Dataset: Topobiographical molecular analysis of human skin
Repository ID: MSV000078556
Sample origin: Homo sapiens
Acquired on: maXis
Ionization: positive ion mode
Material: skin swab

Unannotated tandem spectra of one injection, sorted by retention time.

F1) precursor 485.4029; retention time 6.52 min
(133.087, 339) (177.114, 369) (287.178, 225) (315.292, 206) (384.234, 302)
(392.751, 258) (465.376, 398) (476.839, 597) (477.342, 273) (477.846, 210)
(479.319, 490) (482.405, 999) (483.404, 358) (483.848, 829)

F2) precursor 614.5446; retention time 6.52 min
(133.085, 501) (177.111, 196) (221.136, 196) (233.074, 161) (271.269, 124)
(309.189, 124) (386.038, 134) (415.258, 182) (582.362, 168) (595.451, 120)
(596.437, 141) (597.460, 999) (598.453, 340) (612.464, 305)

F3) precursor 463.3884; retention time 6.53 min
(133.085, 346) (210.117, 209) (221.138, 243) (283.177, 260) (333.189, 205)
(362.221, 390) (370.738, 301) (373.213, 581) (373.712, 270) (453.328, 212)
(454.830, 999) (455.331, 931) (457.306, 428) (461.838, 753)

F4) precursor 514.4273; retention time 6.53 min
(133.087, 352) (298.164, 150) (406.246, 260) (414.758, 325) (417.241, 172)
(483.276, 145) (497.342, 198) (505.798, 180) (505.861, 999) (506.363, 968)
(506.863, 343) (508.341, 766) (508.841, 290) (512.413, 383)

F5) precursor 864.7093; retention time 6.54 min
(97.101, 261) (133.085, 636) (177.120, 318) (209.158, 272) (219.135, 329)
(221.137, 602) (258.167, 306) (315.281, 420) (363.314, 295) (511.786, 318)
(573.807, 306) (847.594, 999) (848.605, 488) (862.623, 783)

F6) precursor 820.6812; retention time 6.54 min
(133.086, 536) (177.114, 288) (221.139, 352) (257.249, 416) (265.162, 304)
(315.288, 280) (353.224, 264) (397.241, 488) (635.380, 400) (803.575, 999)
(804.576, 496) (805.589, 423) (817.587, 384) (818.590, 640)

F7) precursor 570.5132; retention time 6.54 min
(133.087, 293) (177.110, 258) (221.137, 258) (265.167, 198) (315.286, 164)
(371.225, 355) (450.274, 136) (469.245, 153) (538.324, 170) (538.842, 178)
(551.414, 240) (553.430, 999) (554.435, 613) (568.441, 275)

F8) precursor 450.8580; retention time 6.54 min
(133.085, 125) (155.097, 215) (243.147, 134) (265.163, 138) (340.209, 198)
(351.196, 191) (362.221, 279) (439.822, 626) (440.324, 432) (440.825, 143)
(442.298, 999) (442.803, 569) (448.332, 314) (448.837, 217)

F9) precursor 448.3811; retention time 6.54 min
(133.085, 94) (177.116, 94) (265.169, 94) (340.207, 152) (349.224, 110)
(351.197, 106) (431.318, 100) (439.823, 999) (440.326, 436) (440.825, 122)
(442.300, 428) (442.804, 338) (446.284, 126) (446.781, 166)

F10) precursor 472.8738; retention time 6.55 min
(177.113, 209) (199.123, 206) (221.136, 203) (373.208, 372) (453.320, 197)
(453.826, 188) (461.838, 696) (462.338, 560) (464.312, 999) (464.816, 270)
(465.320, 254) (470.351, 439) (470.849, 266) (471.346, 460)

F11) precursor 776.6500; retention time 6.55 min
(113.060, 175) (133.086, 533) (177.112, 369) (221.138, 258) (257.245, 315)
(265.165, 261) (271.263, 251) (485.294, 193) (591.358, 308) (636.772, 186)
(759.548, 999) (760.548, 508) (773.561, 848) (774.572, 476)

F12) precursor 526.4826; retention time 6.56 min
(133.086, 268) (177.114, 184) (221.137, 171) (243.155, 91) (327.203, 289)
(328.209, 99) (353.216, 122) (428.261, 84) (494.312, 167) (494.820, 87)
(507.388, 158) (508.400, 93) (509.404, 999) (510.405, 205)

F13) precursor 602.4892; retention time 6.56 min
(133.087, 234) (221.141, 197) (233.078, 356) (261.107, 329) (262.117, 223)
(331.171, 191) (337.097, 255) (365.137, 999) (381.100, 255) (502.809, 271)
(593.915, 494) (594.418, 414) (594.917, 223) (596.398, 282)

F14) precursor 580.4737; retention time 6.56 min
(133.087, 450) (134.092, 125) (177.111, 246) (221.138, 193) (333.189, 113)
(337.098, 136) (377.214, 113) (413.282, 117) (571.902, 999) (572.405, 764)
(572.900, 140) (574.376, 609) (574.892, 159) (577.421, 272)

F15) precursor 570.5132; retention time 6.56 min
(111.117, 95) (133.085, 177) (177.112, 379) (221.135, 183) (243.152, 128)
(265.159, 171) (315.284, 150) (371.228, 257) (372.228, 105) (465.367, 89)
(551.414, 116) (553.430, 999) (554.435, 415) (568.445, 116)

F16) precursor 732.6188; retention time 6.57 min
(117.090, 217) (131.075, 156) (133.086, 427) (177.113, 482) (221.137, 286)
(257.249, 411) (271.263, 177) (301.275, 209) (309.190, 273) (315.288, 286)
(715.519, 999) (716.515, 479) (729.532, 565) (730.539, 246)

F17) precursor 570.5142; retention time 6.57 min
(133.085, 163) (177.113, 175) (210.113, 53) (221.138, 134) (265.163, 107)
(315.289, 88) (371.228, 314) (372.229, 115) (551.413, 52) (553.428, 999)
(554.433, 325) (555.427, 71) (561.354, 71) (568.440, 62)

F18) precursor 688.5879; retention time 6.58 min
(133.087, 360) (177.113, 253) (221.140, 180) (257.251, 166) (265.165, 114)
(271.269, 114) (301.275, 116) (309.187, 102) (397.239, 128) (503.306, 400)
(671.494, 999) (672.499, 485) (685.510, 637) (686.511, 218)

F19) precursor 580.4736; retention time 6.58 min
(131.066, 193) (133.086, 497) (177.111, 286) (267.155, 235) (361.118, 184)
(365.138, 249) (480.819, 193) (481.289, 175) (483.278, 184) (571.899, 999)
(572.401, 746) (572.901, 456) (574.379, 373) (577.415, 216)

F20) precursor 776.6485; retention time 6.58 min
(131.073, 266) (133.085, 917) (183.212, 339) (211.112, 238) (257.241, 257)
(271.257, 284) (309.188, 247) (539.185, 238) (591.352, 257) (592.374, 257)
(707.506, 458) (708.489, 422) (773.561, 999) (774.569, 339)

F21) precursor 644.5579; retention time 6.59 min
(133.085, 479) (177.112, 197) (221.136, 242) (227.237, 121) (257.251, 191)
(265.168, 221) (301.276, 155) (309.191, 107) (459.279, 274) (561.397, 107)
(627.469, 999) (628.469, 566) (641.476, 207) (642.489, 276)

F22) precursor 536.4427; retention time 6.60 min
(113.130, 111) (133.085, 336) (134.088, 105) (177.112, 225) (436.776, 164)
(437.275, 192) (527.876, 999) (528.377, 395) (528.879, 151) (530.350, 426)
(530.854, 233) (531.352, 148) (533.394, 116) (534.826, 96)

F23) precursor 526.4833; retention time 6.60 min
(113.130, 86) (127.147, 99) (133.085, 428) (177.110, 276) (178.117, 94)
(221.138, 246) (243.156, 158) (271.262, 165) (315.287, 87) (327.201, 401)
(428.259, 144) (494.302, 91) (509.403, 999) (510.403, 356)

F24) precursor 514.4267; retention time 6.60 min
(133.085, 326) (177.111, 223) (333.187, 99) (406.243, 241) (414.758, 291)
(415.262, 117) (415.768, 104) (417.737, 110) (505.862, 999) (506.363, 783)
(506.866, 362) (508.339, 594) (508.841, 415) (509.339, 155)

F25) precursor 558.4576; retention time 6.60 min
(102.065, 154) (117.091, 146) (133.086, 446) (177.112, 154) (222.135, 176)
(287.171, 165) (399.362, 150) (517.324, 157) (539.417, 406) (549.891, 999)
(550.387, 472) (550.887, 326) (552.367, 483) (556.440, 848)

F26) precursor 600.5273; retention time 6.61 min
(133.038, 321) (134.043, 94) (177.049, 288) (221.061, 142) (257.156, 194)
(258.158, 70) (265.068, 102) (283.079, 72) (301.166, 144) (365.007, 81)
(415.106, 245) (583.234, 999) (584.236, 255) (597.243, 134)

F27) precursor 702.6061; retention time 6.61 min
(117.048, 176) (133.039, 172) (177.049, 117) (221.057, 82) (265.070, 109)
(315.176, 107) (503.130, 186) (605.208, 331) (606.212, 157) (607.208, 98)
(685.265, 999) (686.265, 299) (687.259, 88) (701.097, 128)

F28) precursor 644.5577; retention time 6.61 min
(133.039, 675) (221.061, 335) (265.068, 402) (309.078, 407) (315.173, 341)
(459.121, 352) (460.121, 245) (546.640, 262) (627.249, 999) (628.254, 413)
(637.703, 285) (638.217, 240) (641.254, 547) (642.269, 352)

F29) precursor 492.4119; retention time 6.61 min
(133.038, 173) (177.046, 48) (221.060, 53) (289.063, 52) (333.070, 80)
(384.101, 113) (393.109, 119) (395.084, 177) (475.668, 54) (483.677, 999)
(484.179, 545) (484.679, 180) (486.153, 305) (486.656, 223)

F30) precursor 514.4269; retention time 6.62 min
(133.039, 357) (177.049, 184) (315.175, 129) (415.116, 153) (417.091, 110)
(495.213, 226) (505.683, 999) (506.185, 652) (506.683, 173) (507.191, 101)
(508.160, 580) (508.660, 333) (509.158, 101) (512.232, 702)

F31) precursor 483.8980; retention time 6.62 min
(133.038, 317) (177.053, 133) (188.033, 76) (221.058, 169) (232.048, 105)
(283.075, 97) (384.099, 320) (393.100, 153) (395.086, 212) (450.123, 78)
(465.213, 359) (466.222, 132) (475.167, 139) (482.234, 999)

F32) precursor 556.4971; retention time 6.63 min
(133.039, 265) (177.049, 229) (221.061, 126) (257.155, 164) (265.071, 125)
(301.168, 104) (327.085, 74) (371.095, 281) (372.099, 96) (539.225, 999)
(540.228, 261) (541.228, 69) (549.692, 83) (554.231, 86)

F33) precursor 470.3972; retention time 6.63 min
(133.039, 101) (221.057, 63) (232.992, 50) (362.094, 185) (371.109, 103)
(373.080, 178) (451.202, 190) (453.158, 80) (461.672, 999) (462.176, 394)
(462.673, 185) (464.149, 443) (465.154, 56) (468.224, 183)

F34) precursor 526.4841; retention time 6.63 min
(133.039, 177) (177.048, 115) (183.147, 40) (221.060, 110) (265.069, 44)
(271.167, 72) (283.075, 44) (309.081, 57) (315.179, 92) (327.086, 344)
(328.088, 83) (509.225, 999) (510.228, 324) (511.230, 71)

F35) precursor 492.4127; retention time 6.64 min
(133.038, 252) (177.049, 61) (183.147, 61) (384.100, 96) (395.083, 142)
(483.677, 999) (484.179, 677) (484.680, 263) (485.187, 61) (486.152, 360)
(486.273, 68) (486.655, 308) (487.149, 93) (489.192, 57)

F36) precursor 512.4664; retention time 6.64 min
(133.038, 195) (177.049, 175) (213.144, 61) (221.060, 109) (257.156, 96)
(265.067, 71) (301.164, 118) (327.085, 240) (328.088, 70) (406.102, 58)
(407.193, 73) (495.214, 999) (496.216, 286) (505.678, 132)

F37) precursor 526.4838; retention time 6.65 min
(113.133, 53) (133.085, 261) (177.112, 147) (183.212, 35) (221.137, 139)
(271.264, 87) (283.174, 44) (309.195, 35) (315.287, 79) (327.202, 460)
(328.207, 101) (509.404, 999) (510.406, 353) (511.411, 59)

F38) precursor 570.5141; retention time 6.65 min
(133.085, 163) (161.119, 34) (177.112, 188) (183.209, 54) (221.140, 121)
(227.233, 57) (239.148, 35) (265.164, 41) (315.288, 78) (371.227, 304)
(372.231, 113) (553.431, 999) (554.433, 256) (555.436, 69)

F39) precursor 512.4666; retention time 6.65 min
(133.084, 386) (177.112, 266) (213.224, 164) (221.138, 187) (257.248, 168)
(265.167, 107) (295.690, 127) (301.277, 127) (327.203, 360) (495.389, 999)
(496.392, 330) (497.393, 132) (505.858, 116) (510.401, 130)

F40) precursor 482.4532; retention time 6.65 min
(133.086, 95) (177.113, 147) (221.138, 71) (283.174, 302) (284.177, 63)
(315.288, 35) (450.281, 40) (465.378, 999) (466.379, 175) (467.387, 68)

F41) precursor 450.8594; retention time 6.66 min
(133.085, 340) (221.138, 273) (340.206, 295) (348.722, 234) (351.199, 425)
(351.702, 190) (362.222, 198) (439.823, 532) (440.323, 380) (442.302, 999)
(442.803, 343) (443.306, 213) (448.335, 296) (448.837, 324)

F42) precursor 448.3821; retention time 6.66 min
(133.086, 214) (340.207, 298) (348.723, 304) (349.223, 91) (351.198, 251)
(351.704, 107) (431.310, 107) (439.822, 999) (440.325, 561) (440.829, 148)
(442.302, 572) (442.803, 355) (443.308, 95) (445.341, 139)

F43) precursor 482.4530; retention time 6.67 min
(133.086, 226) (177.113, 109) (178.116, 50) (199.125, 41) (221.139, 53)
(265.163, 67) (283.174, 450) (284.177, 59) (315.289, 48) (384.239, 40)
(450.278, 32) (465.378, 999) (466.381, 235) (467.383, 46)

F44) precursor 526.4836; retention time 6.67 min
(133.086, 189) (134.089, 36) (177.113, 111) (183.210, 37) (221.139, 89)
(272.270, 38) (283.172, 52) (315.288, 74) (327.201, 369) (328.203, 93)
(465.377, 48) (509.404, 999) (510.409, 291) (511.408, 84)

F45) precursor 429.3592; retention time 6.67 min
(133.085, 999) (144.077, 388) (146.092, 151) (155.097, 159) (166.089, 267)
(177.112, 409) (188.103, 405) (210.119, 172) (221.136, 241) (232.130, 202)
(309.189, 198) (318.198, 215) (329.186, 400) (415.254, 224)

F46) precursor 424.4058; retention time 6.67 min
(133.087, 231) (155.098, 80) (177.110, 221) (195.121, 104) (239.150, 225)
(240.150, 126) (257.246, 99) (301.273, 72) (318.192, 139) (318.693, 154)
(353.220, 79) (407.336, 999) (408.339, 256) (409.338, 90)

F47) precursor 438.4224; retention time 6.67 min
(127.147, 131) (133.085, 324) (177.112, 195) (183.209, 75) (199.124, 98)
(221.134, 232) (239.148, 875) (240.151, 192) (315.294, 78) (340.209, 65)
(353.207, 72) (421.352, 999) (422.353, 321) (423.359, 134)

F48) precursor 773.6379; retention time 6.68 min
(133.086, 966) (177.115, 953) (178.114, 230) (183.214, 309) (221.139, 782)
(265.164, 526) (271.257, 782) (309.187, 513) (315.288, 999) (359.314, 237)
(397.242, 256) (591.359, 756) (592.357, 243) (729.530, 263)

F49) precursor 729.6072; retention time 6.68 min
(113.133, 194) (131.071, 171) (133.087, 883) (177.112, 999) (183.210, 275)
(221.139, 526) (265.163, 362) (271.261, 531) (309.187, 275) (315.288, 414)
(397.241, 210) (459.286, 176) (547.334, 280) (548.343, 243)

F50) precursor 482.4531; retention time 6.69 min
(133.085, 185) (177.112, 172) (183.213, 51) (195.123, 45) (221.137, 150)
(265.159, 40) (271.261, 80) (283.175, 486) (284.180, 87) (315.290, 53)
(384.235, 41) (465.377, 999) (466.381, 346) (467.386, 93)

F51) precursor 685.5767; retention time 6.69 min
(133.086, 999) (177.112, 818) (178.115, 305) (183.211, 312) (221.139, 810)
(223.149, 320) (265.165, 424) (271.264, 470) (315.288, 868) (353.212, 251)
(397.248, 282) (415.248, 274) (441.269, 247) (503.304, 768)

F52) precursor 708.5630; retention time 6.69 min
(163.076, 204) (365.135, 999) (366.137, 367) (687.503, 214) (704.543, 663)
(705.540, 816) (705.833, 204) (706.449, 178) (706.540, 219)

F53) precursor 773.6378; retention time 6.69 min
(117.090, 335) (131.071, 259) (133.086, 999) (177.113, 682) (183.214, 322)
(221.138, 645) (265.160, 562) (271.260, 562) (309.191, 487) (315.285, 518)
(353.217, 367) (591.349, 626) (707.497, 392) (729.537, 316)

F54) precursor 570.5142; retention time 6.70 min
(133.085, 222) (177.111, 172) (178.114, 39) (183.213, 54) (221.139, 65)
(265.162, 64) (271.262, 42) (315.289, 45) (371.228, 443) (372.230, 78)
(509.405, 36) (553.430, 999) (554.434, 334) (555.435, 46)

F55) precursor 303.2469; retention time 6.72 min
(89.023, 61) (96.079, 67) (112.953, 61) (116.965, 55) (135.028, 113)
(145.086, 999) (146.088, 159) (159.136, 55) (175.060, 81) (191.090, 58)
(201.148, 232) (239.191, 58) (246.925, 61) (263.042, 61)

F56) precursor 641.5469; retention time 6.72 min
(133.085, 406) (177.111, 516) (221.141, 227) (265.164, 254) (271.262, 191)
(309.191, 154) (315.288, 497) (316.290, 136) (325.199, 999) (326.201, 178)
(337.104, 892) (338.105, 212) (459.277, 311) (460.281, 124)

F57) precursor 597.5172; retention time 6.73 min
(133.086, 999) (177.112, 711) (183.212, 214) (221.138, 440) (227.235, 216)
(265.163, 222) (309.192, 197) (315.288, 294) (327.201, 145) (371.227, 240)
(397.250, 102) (415.253, 835) (416.255, 240) (553.431, 104)

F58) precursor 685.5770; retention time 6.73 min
(133.086, 860) (177.113, 561) (184.213, 278) (221.138, 530) (222.139, 221)
(227.231, 216) (265.166, 376) (271.267, 294) (272.260, 309) (309.195, 294)
(315.291, 345) (316.297, 283) (503.303, 999) (682.443, 221)

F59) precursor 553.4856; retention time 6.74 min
(133.085, 686) (134.089, 131) (141.165, 170) (177.112, 397) (183.208, 303)
(221.138, 476) (227.234, 148) (271.263, 158) (315.290, 190) (316.295, 138)
(327.201, 397) (371.226, 999) (372.230, 165) (509.399, 175)

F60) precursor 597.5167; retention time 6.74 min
(133.086, 974) (177.113, 557) (183.209, 143) (221.139, 559) (239.147, 122)
(265.163, 299) (271.263, 164) (309.195, 100) (315.288, 173) (327.200, 111)
(371.228, 177) (397.237, 102) (415.254, 999) (416.255, 295)

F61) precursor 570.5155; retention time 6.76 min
(133.086, 147) (177.112, 143) (183.210, 75) (221.139, 76) (265.164, 85)
(271.261, 52) (283.173, 35) (309.189, 44) (315.289, 91) (371.228, 349)
(372.230, 109) (553.430, 999) (554.432, 293) (555.435, 65)

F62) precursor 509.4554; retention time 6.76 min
(111.119, 94) (131.070, 94) (133.086, 813) (134.088, 168) (177.112, 370)
(183.212, 210) (221.139, 200) (239.150, 150) (265.162, 136) (271.259, 148)
(283.173, 258) (315.287, 108) (327.200, 999) (328.206, 132)

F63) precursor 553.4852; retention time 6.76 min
(127.150, 154) (133.085, 907) (177.111, 629) (183.210, 169) (221.137, 415)
(227.240, 89) (265.165, 117) (271.267, 149) (283.175, 112) (315.284, 326)
(327.205, 186) (371.226, 999) (372.230, 410) (509.399, 109)

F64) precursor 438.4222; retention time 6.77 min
(133.086, 230) (155.098, 38) (177.112, 86) (183.209, 57) (195.128, 35)
(221.135, 39) (239.149, 999) (240.151, 95) (271.266, 39) (316.291, 31)
(340.206, 38) (421.351, 602) (422.356, 171) (423.353, 73)

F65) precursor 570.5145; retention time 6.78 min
(133.085, 172) (177.112, 129) (183.211, 47) (221.138, 46) (265.165, 45)
(271.263, 67) (283.172, 44) (315.287, 57) (327.199, 47) (371.228, 362)
(372.232, 54) (553.431, 999) (554.434, 226) (555.435, 37)

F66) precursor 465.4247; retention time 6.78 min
(133.085, 427) (134.099, 69) (177.111, 365) (178.116, 106) (183.209, 108)
(195.127, 106) (227.236, 90) (239.148, 78) (265.168, 96) (283.176, 999)
(284.178, 250) (296.196, 69) (315.289, 96) (444.233, 76)

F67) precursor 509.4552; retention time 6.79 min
(113.132, 75) (133.085, 340) (177.113, 318) (183.214, 97) (195.125, 72)
(221.136, 211) (239.148, 135) (265.160, 105) (271.262, 79) (283.174, 171)
(315.290, 85) (327.201, 999) (328.205, 165) (329.205, 75)

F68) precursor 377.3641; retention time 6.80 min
(107.074, 70) (111.115, 57) (133.086, 342) (151.096, 99) (177.109, 94)
(178.165, 65) (188.101, 60) (195.055, 65) (195.121, 999) (196.130, 115)
(233.126, 57) (237.150, 57) (271.262, 73) (297.176, 83)

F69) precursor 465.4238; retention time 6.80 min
(133.085, 523) (144.075, 97) (177.111, 462) (183.210, 347) (196.126, 115)
(227.234, 125) (265.164, 122) (271.267, 161) (283.175, 999) (284.180, 118)
(315.290, 125) (389.228, 104) (399.313, 150) (422.355, 147)

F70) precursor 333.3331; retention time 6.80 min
(105.036, 95) (106.038, 49) (114.103, 47) (127.148, 49) (128.989, 58)
(133.083, 88) (149.059, 999) (150.063, 147) (151.098, 200) (152.098, 91)
(177.953, 49) (183.213, 49) (219.029, 47) (230.151, 58)

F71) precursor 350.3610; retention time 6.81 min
(87.083, 53) (89.061, 46) (114.135, 51) (133.087, 166) (151.097, 999)
(152.103, 178) (153.103, 53) (163.152, 49) (167.108, 49) (183.213, 90)
(259.056, 60) (333.299, 493) (334.300, 88) (348.101, 51)

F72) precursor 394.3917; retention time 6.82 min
(127.152, 46) (133.085, 155) (151.096, 44) (177.111, 88) (195.123, 999)
(196.125, 78) (197.128, 37) (377.326, 600) (378.328, 170)

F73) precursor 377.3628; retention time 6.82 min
(107.069, 135) (113.060, 85) (113.128, 74) (133.088, 369) (134.090, 81)
(176.151, 74) (177.114, 174) (178.112, 92) (183.206, 89) (194.936, 71)
(195.123, 999) (205.183, 106) (352.731, 81) (375.323, 85)

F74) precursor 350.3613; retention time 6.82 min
(113.131, 74) (127.150, 71) (133.082, 147) (151.096, 999) (152.098, 74)
(179.079, 71) (181.083, 59) (182.990, 62) (183.211, 59) (188.071, 74)
(191.189, 65) (226.142, 74) (332.923, 65) (333.298, 262)

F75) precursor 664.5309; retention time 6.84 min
(184.070, 287) (221.138, 362) (317.300, 325) (340.717, 362) (353.168, 337)
(365.135, 325) (511.767, 300) (639.308, 312) (643.480, 500) (644.484, 762)
(658.412, 325) (660.517, 562) (661.530, 999) (662.529, 312)

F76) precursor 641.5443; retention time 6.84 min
(133.085, 884) (177.112, 675) (183.210, 369) (221.136, 484) (265.163, 687)
(266.167, 261) (271.263, 401) (315.287, 471) (337.104, 312) (359.314, 306)
(371.228, 325) (415.250, 312) (459.278, 999) (460.284, 439)

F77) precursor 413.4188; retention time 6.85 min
(139.109, 147) (139.144, 129) (159.118, 125) (173.134, 165) (187.155, 184)
(201.163, 140) (213.163, 151) (219.168, 147) (241.192, 309) (283.233, 136)
(289.287, 154) (341.329, 147) (395.370, 999) (396.365, 228)

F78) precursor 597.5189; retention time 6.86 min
(117.091, 192) (133.086, 527) (177.113, 426) (183.206, 230) (221.140, 238)
(265.170, 171) (271.267, 188) (309.191, 180) (315.286, 247) (353.221, 171)
(371.223, 213) (414.233, 176) (415.251, 999) (416.258, 167)

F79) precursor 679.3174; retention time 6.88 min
(161.067, 37) (205.106, 37) (221.135, 37) (245.141, 38) (251.152, 38)
(337.104, 460) (338.105, 104) (365.134, 999) (366.143, 187) (367.149, 57)
(378.147, 40) (501.399, 38) (677.358, 54) (677.480, 219)

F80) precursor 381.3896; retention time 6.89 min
(105.070, 579) (126.142, 377) (129.070, 391) (133.104, 854) (145.100, 999)
(157.104, 550) (159.117, 637) (173.132, 652) (195.124, 869) (196.127, 377)
(231.054, 405) (233.230, 666) (312.913, 579) (379.336, 405)

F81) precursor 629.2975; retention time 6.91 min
(119.092, 558) (121.099, 558) (141.112, 604) (160.988, 558) (164.077, 999)
(239.096, 534) (293.206, 511) (336.313, 488) (365.135, 767) (519.366, 511)
(565.341, 511) (611.460, 558) (621.715, 558) (627.290, 511)

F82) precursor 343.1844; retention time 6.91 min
(105.033, 373) (121.068, 70) (163.076, 999) (164.075, 190) (187.101, 77)
(217.149, 88) (236.872, 88) (240.219, 67) (295.215, 67) (307.251, 74)
(340.710, 91) (341.271, 53)

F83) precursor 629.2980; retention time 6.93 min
(105.033, 604) (131.073, 581) (290.981, 557) (357.294, 557) (365.141, 999)
(371.224, 557) (427.366, 557) (429.234, 674) (458.784, 581) (560.859, 604)
(566.429, 557) (586.035, 604) (611.487, 836) (627.436, 650)

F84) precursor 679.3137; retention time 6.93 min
(163.073, 47) (184.078, 43) (189.046, 43) (198.136, 47) (229.997, 40)
(249.129, 45) (337.105, 726) (338.108, 233) (365.135, 999) (366.139, 414)
(367.142, 40) (415.257, 40) (595.396, 38) (677.486, 280)

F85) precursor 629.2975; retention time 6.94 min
(105.035, 999) (149.046, 695) (163.074, 956) (164.077, 913) (191.093, 478)
(219.123, 478) (223.072, 478) (259.085, 478) (291.152, 543) (307.182, 587)
(395.202, 521) (413.365, 521) (456.249, 543) (627.374, 934)

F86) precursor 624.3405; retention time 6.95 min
(105.034, 653) (163.075, 999) (164.079, 146) (165.078, 108) (221.117, 234)
(259.937, 104) (261.109, 104) (337.104, 184) (338.103, 142) (369.134, 127)
(427.169, 100) (427.365, 100) (428.175, 115) (483.293, 104)

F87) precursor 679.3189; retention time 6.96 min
(149.007, 35) (157.094, 39) (234.138, 36) (256.078, 36) (266.131, 36)
(337.104, 526) (338.107, 169) (353.355, 39) (365.134, 999) (366.136, 336)
(367.140, 115) (374.307, 41) (676.887, 44) (677.480, 148)

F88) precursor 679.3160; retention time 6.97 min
(163.074, 64) (175.142, 43) (209.863, 48) (222.123, 42) (243.096, 50)
(251.136, 48) (284.263, 43) (337.104, 537) (338.106, 154) (344.235, 48)
(365.136, 999) (366.139, 175) (367.138, 57) (677.467, 107)

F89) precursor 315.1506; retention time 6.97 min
(105.034, 324) (105.069, 69) (106.040, 75) (149.059, 999) (149.089, 82)
(150.063, 138) (168.101, 72) (197.185, 88) (219.998, 82) (225.180, 63)
(230.070, 63) (257.133, 69) (288.152, 79) (313.205, 66)

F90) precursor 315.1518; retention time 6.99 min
(105.034, 170) (105.073, 52) (106.040, 104) (133.104, 52) (149.059, 999)
(150.062, 181) (150.133, 55) (169.965, 55) (223.130, 74) (239.234, 55)
(247.122, 55) (279.233, 36) (285.174, 63)

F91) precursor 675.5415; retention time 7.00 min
(133.086, 101) (135.103, 43) (163.075, 116) (337.103, 648) (338.107, 108)
(363.257, 49) (365.136, 999) (366.139, 201) (407.257, 37) (438.115, 41)
(451.809, 41) (666.947, 53) (667.959, 50) (674.008, 43)
